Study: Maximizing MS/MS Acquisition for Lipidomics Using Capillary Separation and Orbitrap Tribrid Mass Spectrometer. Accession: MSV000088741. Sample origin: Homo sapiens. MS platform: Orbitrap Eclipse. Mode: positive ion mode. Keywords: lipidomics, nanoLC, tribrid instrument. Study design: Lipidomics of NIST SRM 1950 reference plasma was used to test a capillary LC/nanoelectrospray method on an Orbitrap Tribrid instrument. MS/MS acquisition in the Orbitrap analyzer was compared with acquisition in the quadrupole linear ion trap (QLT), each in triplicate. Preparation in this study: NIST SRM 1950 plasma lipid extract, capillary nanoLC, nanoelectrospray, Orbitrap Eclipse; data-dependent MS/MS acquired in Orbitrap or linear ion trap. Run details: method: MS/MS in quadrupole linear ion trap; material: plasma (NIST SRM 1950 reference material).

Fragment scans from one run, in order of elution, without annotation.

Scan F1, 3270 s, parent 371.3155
60.0730   58, 70.9961   151, 73.9530   77, 74.9541   213, 82.8830   59, 91.0041   544, 92.0090   100, 92.9670   146, 97.0350   90, 101.0180   96, 102.1250   222, 111.0471   142, 129.0710   255, 130.0550   133, 131.1470   63, 147.0791   105, 147.9920   57, 149.0461   84, 150.9921   92, 169.0141   148, 187.0210   86, 229.1980   62, 268.8990   74, 270.8520   230, 278.2501   59, 285.0680   383, 285.9850   136, 287.0420   1000, 301.0190   75, 303.2170   62, 337.3240   65, 354.8021   132, 355.2690   93, 357.0560   435, 357.7970   112, 359.8600   182

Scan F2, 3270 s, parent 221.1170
56.9350   31, 73.0220   1000, 74.0490   507, 74.8850   30, 81.9940   21, 87.0270   56, 88.1100   56, 91.0380   802, 91.9950   560, 132.1130   23, 133.9590   36, 138.0651   23, 161.9700   37, 165.9310   43, 169.0551   23, 175.9620   31, 179.9890   65, 204.0961   22, 208.0700   52

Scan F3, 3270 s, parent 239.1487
44.9190   91, 54.9220   140, 56.9190   230, 58.9130   499, 69.0100   151, 71.0380   188, 81.0810   211, 84.9460   84, 93.0810   248, 95.0141   317, 105.0660   132, 107.0610   216, 109.1500   344, 111.1081   167, 119.1070   203, 121.0920   220, 123.1040   144, 125.1000   88, 131.1160   109, 135.1640   88, 140.9660   88, 145.0150   81, 148.9900   425, 154.9330   129, 159.1191   108, 161.1180   318, 162.9800   199, 167.0521   104, 172.9940   102, 177.0401   101, 181.0590   175, 191.2291   77, 201.1400   94, 219.1660   77, 219.9800   146, 237.0790   1000

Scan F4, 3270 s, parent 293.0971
56.9960   94, 59.0190   133, 69.0860   46, 71.0290   41, 83.0990   57, 95.0440   53, 101.0731   1000, 105.0710   35, 107.1000   22, 108.8790   22, 113.0791   31, 121.0860   25, 123.0070   730, 135.1331   53, 137.0591   63, 147.1221   36, 148.9940   215, 161.1871   31, 177.0811   25, 181.1640   35, 188.9430   21, 194.8841   26, 196.9871   55, 205.1620   25, 209.0561   50, 222.9410   31, 229.2500   36, 233.0471   71, 236.8430   22, 237.1840   48, 247.1010   27, 250.2110   23, 250.8810   33, 257.2901   32, 265.2030   26, 275.0460   27

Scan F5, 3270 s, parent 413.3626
56.9850   187, 58.9290   74, 71.0570   86, 73.8801   70, 84.9521   238, 86.9831   174, 100.0991   43, 101.0490   164, 102.0731   1000, 111.0660   65, 123.0971   37, 129.0020   97, 147.0441   117, 148.9871   39, 157.0050   50, 188.8841   41, 239.0341   40, 248.8230   37, 249.1540   50, 255.2300   37, 267.0830   176, 268.9801   42, 295.1880   58, 301.2440   49, 325.1640   37, 329.2161   78, 354.2910   37, 355.0710   55, 355.7821   64, 356.7071   63, 358.0150   327, 359.3121   61, 366.9970   48, 385.7120   150, 386.1650   40, 395.3721   126

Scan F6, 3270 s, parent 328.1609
69.0610   21, 72.9791   21, 98.9721   1000, 102.0410   31, 106.9840   24, 129.1001   20, 173.1820   28, 174.9820   90, 177.0381   50, 187.0121   44, 221.0621   38, 222.0531   142, 224.9380   23, 225.9711   43, 239.1330   69, 240.1730   161, 255.0470   22, 311.3501   28

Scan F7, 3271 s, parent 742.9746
184.0550   169, 383.8400   151, 398.7131   95, 411.6800   208, 412.0190   322, 425.6611   122, 426.2050   60, 426.8110   287, 427.7271   102, 440.8320   63, 452.6770   106, 453.0330   136, 453.7960   414, 454.1660   218, 467.9070   114, 468.8100   280, 481.7841   80, 482.3980   62, 482.8000   229, 483.1670   114, 494.6780   67, 495.9270   568, 497.7391   61, 509.8290   128, 510.8670   848, 511.4300   101, 524.8870   168, 525.2550   95, 537.9590   982, 542.8450   98, 577.8420   157, 618.9410   86, 619.9370   1000, 626.0861   61, 655.1690   73, 700.8200   129

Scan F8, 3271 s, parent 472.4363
74.0570   291, 88.9161   261, 103.1240   334, 108.9970   121, 129.0941   321, 183.9900   115, 225.8950   97, 228.9730   114, 231.1101   753, 234.2020   96, 268.8670   126, 298.3741   116, 303.2010   201, 309.0280   173, 315.2830   156, 324.7780   98, 325.6650   96, 330.7310   125, 339.7420   119, 352.9041   134, 354.6920   95, 356.4340   273, 356.9090   884, 358.8610   222, 360.7500   101, 361.1350   111, 367.1470   140, 372.8790   115, 381.4200   152, 384.9090   262, 385.2330   107, 385.9180   107, 402.9350   239, 413.6761   184, 454.2010   107, 472.4430   1000

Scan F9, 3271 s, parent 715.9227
356.6510   426, 357.0700   87, 371.7920   92, 382.9711   143, 384.7620   856, 398.7050   110, 400.0661   88, 400.6580   88, 401.0081   89, 425.8221   132, 426.7600   1000, 440.4910   78, 440.8800   79, 441.6641   159, 441.9820   153, 442.7201   106, 467.7430   149, 468.8430   833, 473.0500   117, 482.9040   73, 483.8481   437, 495.7630   84, 509.8340   117, 510.9520   914, 514.7620   505, 521.8110   310, 526.8580   107, 536.7400   82, 537.8820   118, 542.9210   347, 551.0081   74, 563.8960   271, 564.9310   229, 579.0060   670, 591.9351   327, 606.0181   493

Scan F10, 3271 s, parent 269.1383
54.9341   442, 55.9901   172, 56.9520   345, 57.9670   48, 69.9880   37, 71.0300   188, 81.1000   176, 84.9871   52, 88.0380   79, 95.0310   30, 96.1030   35, 96.9921   37, 99.0770   1000, 100.0760   774, 103.0831   68, 110.8700   30, 123.1000   56, 126.0470   71, 135.1121   83, 137.1351   52, 139.0040   23, 139.9330   30, 157.0880   68, 158.1591   213, 165.1060   26, 174.0990   48, 196.0890   22, 197.0081   35, 199.9740   51, 210.2540   58, 214.0461   101, 224.1071   23, 228.0910   156, 235.1980   27, 238.1190   25, 252.0291   58

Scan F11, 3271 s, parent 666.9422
81.0480   30, 132.9860   24, 135.1590   40, 147.0240   126, 149.1471   44, 161.0760   122, 174.9660   61, 187.1910   31, 189.0270   65, 193.1241   42, 215.0270   61, 229.1840   42, 243.2010   41, 257.1910   40, 369.3910   1000, 403.4581   44, 414.7821   39, 415.7650   28, 416.4930   45, 430.7890   35, 431.7050   44, 443.4820   28, 445.8031   35, 458.9541   86, 473.7520   131, 499.8080   34, 500.5650   53, 500.9240   109, 514.7930   71, 515.8411   113, 529.9920   77, 542.8110   215, 543.2110   112, 623.7510   29, 624.8610   205, 625.3080   88

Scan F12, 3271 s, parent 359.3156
54.8910   65, 56.9711   40, 71.0441   50, 72.9860   24, 81.1000   50, 82.9680   25, 85.0860   24, 90.9450   22, 94.9860   41, 97.0260   20, 99.0900   1000, 100.0120   353, 123.0170   23, 176.9470   22, 225.2481   33, 226.0520   34, 269.1480   33, 270.0561   155, 341.0050   27, 341.3390   31

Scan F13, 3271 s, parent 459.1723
73.0610   204, 74.0880   80, 81.0341   111, 89.0150   68, 90.9770   301, 102.0940   241, 127.1311   83, 133.0361   58, 149.0240   1000, 150.0630   301, 159.0760   195, 167.0250   774, 167.9301   486, 199.9831   63, 202.2510   82, 220.9910   493, 222.0341   384, 225.0800   738, 225.9451   680, 226.9050   182, 230.0080   79, 237.9710   60, 239.0990   758, 240.0481   591, 281.2090   135, 295.0150   107, 295.9870   119, 298.9920   406, 299.8710   504, 300.3050   197, 310.2220   102, 345.0491   69, 355.9330   61, 369.3900   89, 370.1000   103, 383.4271   193

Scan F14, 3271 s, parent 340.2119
56.9770   1000, 69.0490   275, 74.0070   140, 81.0030   94, 83.1170   185, 83.9990   154, 85.0830   137, 88.0771   217, 95.0160   135, 96.9770   147, 102.1030   240, 110.0250   142, 111.0520   306, 121.0310   216, 122.9991   440, 124.9300   99, 135.1180   94, 147.0841   181, 149.0670   193, 151.1700   206, 160.9241   171, 165.1240   410, 175.1190   196, 182.1480   101, 182.9440   174, 192.9960   200, 210.1461   510, 213.2090   360, 227.1450   564, 239.0731   95, 249.0581   599, 267.2920   345, 276.7890   348, 280.0551   138, 284.0470   104, 322.2691   126

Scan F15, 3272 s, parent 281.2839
54.9790   166, 56.9570   456, 59.0001   99, 71.0400   199, 72.9330   957, 81.0280   246, 83.0440   345, 84.9850   158, 89.0040   145, 91.0470   639, 95.1150   290, 96.9490   153, 106.9651   153, 109.1031   366, 111.1161   152, 123.0311   308, 125.0840   138, 133.0921   191, 137.1810   184, 149.1181   185, 150.0870   311, 151.0460   342, 161.1861   97, 165.2050   169, 175.1511   116, 179.2190   144, 209.1450   210, 220.8300   282, 224.9980   164, 238.9510   323, 263.0510   106, 264.7200   170, 265.0431   491, 266.0421   104, 266.8890   1000, 267.3070   172

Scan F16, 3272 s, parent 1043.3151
356.7430   332, 371.7641   68, 372.6920   62, 384.9760   212, 398.4500   106, 398.9961   142, 399.9051   224, 410.7340   64, 413.9781   103, 426.3670   85, 426.8050   411, 440.7561   56, 441.7610   62, 463.6590   54, 467.8300   74, 468.7050   279, 469.0770   146, 483.5821   206, 484.0630   65, 500.0100   52, 509.7841   67, 510.8640   559, 511.2780   98, 525.8701   395, 551.0300   128, 552.0110   224, 552.9640   1000, 560.8760   84, 564.7960   106, 575.6170   53, 583.9830   58, 602.9850   88, 620.8910   110, 634.8910   50, 697.9941   106, 698.7930   82

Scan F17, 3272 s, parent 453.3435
56.9521   30, 70.9900   28, 95.0940   52, 97.0391   30, 99.0451   55, 100.0691   79, 113.1280   55, 123.1230   45, 133.1501   28, 136.0000   28, 140.1170   22, 165.0411   20, 175.1460   47, 181.8831   23, 209.1590   173, 210.1650   254, 226.2351   56, 227.2760   42, 228.9230   64, 257.2151   38, 264.1940   25, 299.0310   22, 309.9451   26, 311.9900   20, 326.2740   130, 336.0860   210, 343.1670   97, 353.8311   27, 355.6900   184, 369.0391   68, 383.9320   101, 389.9030   27, 410.8540   80, 435.3350   1000, 436.1090   22, 436.4560   49

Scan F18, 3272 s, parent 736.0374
74.0031   484, 88.0240   189, 102.1260   1000, 355.6601   95, 356.1450   54, 356.8541   49, 383.7790   63, 399.4610   47, 425.8710   90, 439.9310   46, 440.7910   55, 442.7480   55, 467.7950   136, 483.7260   51, 484.0921   45, 496.7010   68, 509.8000   136, 510.1680   76, 510.9890   134, 524.8240   334, 525.1330   77, 525.9791   80, 533.9360   47, 538.3511   47, 538.9340   118, 540.7290   50, 551.9480   367, 552.8441   99, 578.8700   60, 583.6660   65, 618.9171   70, 620.9190   200, 621.3531   67, 657.8810   122, 676.0340   48, 717.3410   69

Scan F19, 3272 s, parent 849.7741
71.0630   167, 81.0570   85, 83.0130   165, 86.0980   137, 94.9990   479, 96.9810   154, 109.0970   123, 111.1110   102, 135.1541   86, 184.0460   515, 185.0271   80, 211.0010   98, 263.2160   100, 328.1280   110, 367.1340   102, 410.4331   144, 511.2350   116, 549.1281   141, 549.5660   1000, 550.5991   687, 551.4360   284, 552.5400   191, 575.5450   349, 575.9110   136, 576.6280   898, 577.6000   78, 578.7830   228, 590.4680   86, 603.4540   87, 604.4960   101, 722.3921   310, 749.3760   85, 767.1120   98, 772.8640   84, 790.6840   93, 833.1501   113

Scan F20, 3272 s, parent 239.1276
55.0000   44, 56.9761   347, 58.9280   77, 66.9771   67, 68.9490   60, 71.0570   54, 73.0641   563, 81.0830   111, 83.0320   54, 85.0790   71, 89.0031   260, 91.0350   607, 93.0210   52, 95.0800   191, 97.0510   82, 98.9831   51, 105.0590   361, 109.0410   84, 111.0460   45, 119.0520   54, 123.1441   116, 125.1041   46, 133.0770   76, 137.0740   62, 146.1350   50, 154.8951   53, 160.9870   39, 163.0080   59, 165.0750   79, 167.1890   46, 179.0940   42, 182.9950   57, 192.9441   44, 203.1521   60, 210.8750   46, 220.9971   1000

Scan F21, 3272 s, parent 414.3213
56.9690   143, 59.9300   1000, 68.9980   75, 70.9900   102, 81.0781   76, 85.1221   401, 85.9520   93, 101.0520   134, 110.9691   215, 115.1450   80, 120.9990   119, 133.0470   89, 144.0550   59, 146.9851   86, 149.9200   138, 151.0120   61, 165.0730   69, 167.0821   52, 171.9850   74, 193.0460   57, 201.8220   59, 211.0740   72, 242.7990   55, 266.9950   140, 295.1841   114, 302.1040   72, 308.1510   399, 313.2920   69, 356.9120   178, 358.7161   186, 366.2670   58, 370.7670   63, 378.2000   124, 386.9540   70, 393.2301   98, 396.2640   147

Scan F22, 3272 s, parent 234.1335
44.9191   29, 56.9521   1000, 81.0400   26, 101.0390   60, 105.0850   21, 107.1200   33, 109.1210   51, 111.0851   31, 118.1331   46, 121.1050   24, 123.0300   79, 134.9740   30, 137.1080   26, 147.1090   30, 151.0541   23, 155.9590   24, 161.0230   30, 163.1120   22, 174.1490   21, 175.0680   32, 177.2040   25, 179.0830   946, 179.9800   26, 189.2160   26, 193.0110   25, 207.1860   23, 216.8550   23, 217.1800   51, 218.1960   36

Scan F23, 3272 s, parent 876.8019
74.0270   90, 81.0780   52, 85.0700   143, 88.0110   63, 95.1000   213, 96.0320   44, 102.0060   115, 104.1260   45, 109.1280   45, 120.9620   68, 184.0740   952, 184.8630   62, 247.9870   42, 265.3130   92, 303.8740   64, 321.6710   62, 327.9850   53, 356.0400   71, 368.1470   43, 537.5300   48, 577.5190   505, 578.3531   349, 578.7110   227, 579.5320   1000, 601.3970   70, 603.3010   42, 604.6560   183, 605.5060   956, 606.0530   57, 623.2921   45, 631.1561   43, 633.2810   49, 736.4740   79, 830.9490   127, 832.8331   63, 850.5290   45

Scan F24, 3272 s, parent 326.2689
55.0511   21, 56.9801   83, 58.9900   344, 70.9970   58, 88.0350   97, 95.0251   30, 116.9711   68, 121.0250   72, 164.9830   33, 175.1720   22, 182.8490   55, 183.1530   63, 210.1710   33, 241.9890   1000, 255.1771   21, 266.2941   37, 284.0930   65, 308.0421   20, 326.2670   241

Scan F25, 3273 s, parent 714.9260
121.0930   256, 355.6641   216, 381.4430   157, 383.6600   986, 384.2330   121, 397.8520   188, 399.0220   332, 425.7100   965, 439.9081   120, 440.8231   172, 441.3201   203, 466.7431   163, 467.8920   1000, 482.9310   254, 483.8550   182, 509.8520   364, 510.2200   161, 513.8481   633, 520.9001   150, 521.9700   222, 525.8620   171, 535.0521   126, 536.6750   142, 541.8410   260, 548.8120   155, 549.9880   134, 551.5101   214, 562.8590   180, 577.1271   132, 577.9791   455, 578.3000   222, 590.6740   218, 591.0310   312, 591.7001   157, 604.9300   303, 697.1760   340

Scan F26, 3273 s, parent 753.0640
100.0040   38, 103.9320   36, 184.0600   1000, 185.1961   61, 191.2140   34, 204.9120   37, 216.1530   41, 273.3330   33, 357.9090   62, 385.0191   132, 396.0540   34, 399.6960   70, 429.0800   48, 439.9000   47, 468.0590   30, 468.6850   72, 469.0860   49, 469.7301   161, 472.0090   42, 481.9700   41, 484.1161   63, 484.8630   38, 487.1870   34, 488.7280   32, 491.8331   37, 512.1031   85, 518.1780   31, 524.9460   73, 525.8860   33, 526.8750   37, 548.7920   84, 553.8080   63, 631.9680   31, 633.9941   151, 647.0540   69, 712.1820   42

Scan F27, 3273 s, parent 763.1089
102.1340   1000, 184.1501   120, 201.0000   43, 286.2900   126, 302.0150   77, 355.7310   39, 373.2810   37, 396.7511   86, 406.9440   45, 414.9610   39, 431.1050   43, 454.0380   48, 472.8140   43, 483.6821   54, 484.2010   70, 495.7490   48, 500.2300   36, 507.8970   46, 509.8121   44, 510.6701   44, 524.6060   38, 527.8911   67, 537.9020   41, 539.8330   35, 551.1390   50, 552.0100   52, 555.0160   44, 556.0811   72, 593.2000   38, 614.5460   70, 619.9001   245, 628.5170   54, 658.6340   39, 703.0570   46, 710.1810   44, 745.2350   40

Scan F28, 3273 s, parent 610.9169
72.9240   120, 150.0180   61, 166.9670   54, 221.0320   90, 221.7681   53, 239.1671   90, 240.1570   136, 268.9250   46, 280.7891   46, 284.9900   206, 285.8981   105, 299.1070   156, 299.7900   58, 300.2250   94, 350.7240   120, 354.9780   712, 356.0481   1000, 373.7541   46, 384.7800   135, 401.9210   47, 415.9250   91, 419.9190   128, 420.8800   71, 426.6640   115, 441.7931   64, 468.7890   109, 469.1980   60, 483.7550   94, 484.0650   47, 494.9340   45, 510.9140   197, 514.5721   56, 514.9800   73, 515.5120   52, 542.9330   101, 558.4841   43

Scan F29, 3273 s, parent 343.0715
54.9640   73, 57.0010   197, 68.9840   61, 72.9760   549, 73.9110   112, 75.0050   158, 91.0000   654, 92.0381   89, 93.0150   177, 98.9981   74, 101.0361   118, 102.1320   178, 104.9930   532, 109.0301   71, 111.1090   165, 115.1330   83, 124.9631   72, 148.9951   56, 160.9871   93, 163.0531   1000, 177.0060   55, 183.0390   69, 210.8571   81, 213.1980   77, 226.2840   57, 228.8711   68, 240.1400   60, 254.8850   558, 257.1280   120, 282.8860   245, 283.3130   76, 300.9840   104, 307.1380   65, 325.1670   181, 326.6860   103, 327.0100   163

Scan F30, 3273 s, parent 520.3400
60.0810   65, 73.0060   68, 73.9680   142, 85.0380   55, 85.9930   46, 88.0271   486, 101.8490   74, 104.1240   979, 142.0531   66, 149.0970   137, 149.9760   49, 158.8531   78, 160.9521   50, 167.0351   77, 184.1780   1000, 185.0300   55, 210.1331   45, 221.1430   71, 240.0060   54, 241.8040   96, 264.1801   96, 298.8910   136, 299.2570   78, 299.7210   48, 300.1780   120, 345.9430   53, 347.8170   60, 360.2061   65, 360.8141   60, 415.9821   107, 429.6750   55, 433.0581   47, 460.3850   113, 502.0050   129, 502.4561   201, 502.9160   51

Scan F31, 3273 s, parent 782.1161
86.0460   42, 88.0810   364, 184.0110   1000, 399.8130   26, 426.8621   44, 468.7800   78, 510.9240   71, 525.7740   68, 526.2621   25, 553.0560   323, 557.8831   43, 584.9310   142

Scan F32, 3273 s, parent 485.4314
58.9711   1000, 72.0840   24, 88.1160   43, 89.0690   28, 101.1120   24, 102.1360   403, 102.9160   87, 123.0560   26, 202.1000   44, 345.1970   20, 356.8281   49, 358.0810   27, 358.9290   26, 373.4370   107, 373.8390   44, 401.6901   90, 402.0900   42, 415.7301   23, 467.2791   33

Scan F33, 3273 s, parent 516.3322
58.9711   44, 60.0241   165, 81.9360   59, 85.1020   387, 89.9920   88, 108.9600   82, 111.0620   68, 119.0750   1000, 123.0121   44, 135.1490   149, 183.2291   44, 184.1680   57, 201.9000   53, 247.1950   55, 269.9411   65, 273.1540   47, 279.9501   46, 286.2960   61, 310.1051   49, 327.3990   253, 355.2491   587, 359.1190   83, 369.4300   46, 370.0980   71, 372.7820   104, 415.1350   169, 421.4250   91, 422.2130   94, 426.3840   60, 427.8570   73, 435.2460   46, 474.9830   75, 481.1920   88, 487.4030   51, 487.8760   48, 499.2670   45

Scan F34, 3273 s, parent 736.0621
74.0810   409, 88.0970   149, 102.0970   1000, 383.8030   93, 384.2540   46, 401.8160   49, 425.4870   74, 425.9240   139, 440.9431   56, 453.7800   42, 467.8370   205, 468.2640   103, 482.9250   56, 486.5740   44, 499.6840   38, 509.9241   171, 510.7600   67, 511.6811   53, 512.0500   63, 524.0251   94, 524.8320   291, 525.4501   62, 536.7340   50, 538.9060   137, 552.0081   480, 556.8500   89, 578.7111   50, 585.1221   59, 615.9360   48, 618.8441   91, 620.8860   119, 621.2520   77, 630.2761   38, 657.8630   53, 658.2350   60, 712.3280   42

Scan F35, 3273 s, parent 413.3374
56.9310   588, 58.8951   383, 60.0190   142, 71.0170   640, 73.9840   398, 83.0620   169, 85.0561   1000, 86.1131   139, 87.0650   348, 88.0520   539, 99.0030   150, 100.0730   384, 101.0610   449, 111.0570   672, 114.9580   129, 129.0240   407, 142.8570   156, 161.8660   113, 173.0570   111, 189.0940   300, 217.1941   146, 249.1580   345, 267.2260   649, 277.0070   270, 295.1590   153, 301.0970   132, 312.2790   140, 331.2700   120, 354.2440   145, 354.8761   138, 355.9410   175, 357.8820   367, 371.2750   300, 385.8520   235, 395.3250   228, 396.3351   332

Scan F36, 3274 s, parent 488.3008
74.0910   1000, 88.0760   81, 103.1260   23, 119.1350   253, 121.1131   25, 127.1640   118, 135.0770   61, 146.9250   25, 148.9130   36, 158.8060   21, 161.0441   29, 209.2441   21, 256.0570   25, 270.0660   27, 326.2271   33, 327.2650   246, 327.8780   21, 329.3410   33, 354.9730   32, 361.1490   26, 365.4140   23, 402.9430   35, 411.2101   51, 444.4371   30, 470.2620   69

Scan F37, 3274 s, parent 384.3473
56.9840   62, 58.9261   171, 68.9260   28, 85.0980   33, 87.9820   90, 95.0820   24, 97.1080   47, 109.0751   53, 111.0560   42, 117.0490   47, 175.1761   27, 198.1730   23, 201.9151   23, 213.9581   41, 338.2400   53, 356.8890   1000, 366.1880   24, 367.0331   35

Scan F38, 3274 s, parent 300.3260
56.9860   1000, 58.0491   130, 69.0880   261, 69.9210   156, 70.9530   140, 74.1041   190, 81.0020   158, 83.0970   256, 85.0550   288, 85.8891   202, 95.0460   137, 97.0400   169, 99.9370   109, 105.0080   79, 109.0550   77, 110.1171   186, 111.1131   190, 115.1021   80, 125.1431   152, 133.1040   165, 136.9631   68, 138.9791   106, 142.0501   77, 158.9381   78, 182.1051   68, 198.0461   127, 205.2590   181, 208.9960   105, 236.2430   89, 240.0451   396, 247.3030   69, 254.2961   77, 257.8511   172, 281.9070   114, 282.3260   367, 283.9931   158

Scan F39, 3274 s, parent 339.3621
55.0090   239, 56.9571   735, 58.0081   108, 67.0520   155, 68.9861   612, 71.0600   483, 72.1020   118, 80.9630   164, 81.8670   145, 83.0900   519, 84.1020   183, 85.0690   214, 86.0811   114, 95.0581   331, 95.9850   159, 97.0380   514, 107.1030   108, 109.0820   183, 111.0930   414, 112.0410   203, 114.1251   165, 121.0190   236, 122.0730   101, 123.0830   198, 125.0580   205, 128.0480   147, 135.0600   240, 136.1011   108, 149.1031   214, 150.1031   168, 156.1210   106, 283.0450   105, 304.2600   314, 321.2340   109, 322.2411   314, 339.3571   1000

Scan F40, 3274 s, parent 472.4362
58.9320   514, 74.0680   170, 83.9950   163, 84.9641   127, 95.0880   108, 97.0510   205, 102.1340   1000, 102.9341   163, 104.9650   136, 116.1321   240, 123.0710   182, 142.8540   122, 149.9510   101, 197.1831   220, 214.8820   131, 217.1020   110, 231.0660   98, 249.9420   114, 270.1710   107, 335.2060   107, 336.3540   92, 340.2750   171, 345.8610   126, 353.3120   125, 357.9391   253, 361.3170   154, 371.7820   100, 375.3410   121, 375.8061   186, 381.3840   203, 411.3470   172, 413.4500   97, 417.3470   290, 423.2191   128, 431.1950   143, 431.7380   95
